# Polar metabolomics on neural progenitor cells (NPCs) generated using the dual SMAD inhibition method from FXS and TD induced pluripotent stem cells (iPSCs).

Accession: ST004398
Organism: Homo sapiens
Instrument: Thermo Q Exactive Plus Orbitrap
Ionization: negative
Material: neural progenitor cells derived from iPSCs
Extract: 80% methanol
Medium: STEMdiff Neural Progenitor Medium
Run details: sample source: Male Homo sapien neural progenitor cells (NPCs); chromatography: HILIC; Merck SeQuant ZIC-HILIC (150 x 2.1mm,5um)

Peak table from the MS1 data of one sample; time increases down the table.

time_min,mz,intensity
15.80,190.081,1.4e5
15.82,163.069,1.2e5
15.92,314.886,1.5e5
15.92,198.953,1.4e5
15.94,117.019,7.9e5
15.94,132.030,2.1e5
15.94,148.014,2.0e5
15.94,165.066,1.8e5
15.94,153.041,1.7e5
15.94,126.066,1.4e5
15.94,208.072,1.4e5
15.94,189.089,1.2e5
16.04,116.070,1.4e5
16.06,117.019,7.9e5
16.06,108.032,2.1e5
16.06,219.052,2.1e5
16.06,196.072,1.9e5
16.06,166.025,1.8e5
16.06,163.025,1.7e5
16.06,165.030,1.6e5
16.06,169.061,1.6e5
16.06,122.054,1.5e5
16.06,131.060,1.4e5
16.06,73.015,1.4e5
16.06,151.025,1.4e5
16.06,178.025,1.4e5
16.06,161.035,1.3e5
16.06,208.072,1.3e5
16.09,93.027,1.6e5
16.09,108.027,1.3e5
16.09,163.069,1.3e5
16.09,184.967,1.3e5
16.11,132.030,1.6e5
16.11,185.154,1.6e5
16.11,118.950,1.2e5
16.21,113.023,1.5e5
16.23,106.043,1.4e5
16.23,219.052,1.4e5
16.30,154.959,1.5e5
16.30,125.054,1.4e5
16.33,203.068,1.3e5
16.33,179.093,1.3e5
16.33,185.111,1.3e5
16.35,187.098,1.7e5
16.35,106.043,1.6e5
16.35,112.014,1.4e5
16.35,187.081,1.4e5
16.35,163.069,1.3e5
16.40,170.056,1.6e5
16.40,93.027,1.3e5
16.45,117.019,9.3e5
16.45,220.083,3.5e5
16.45,181.051,2.0e5
16.45,188.082,1.8e5
16.45,208.072,1.6e5
16.45,169.061,1.6e5
16.45,131.060,1.4e5
16.45,198.041,1.3e5
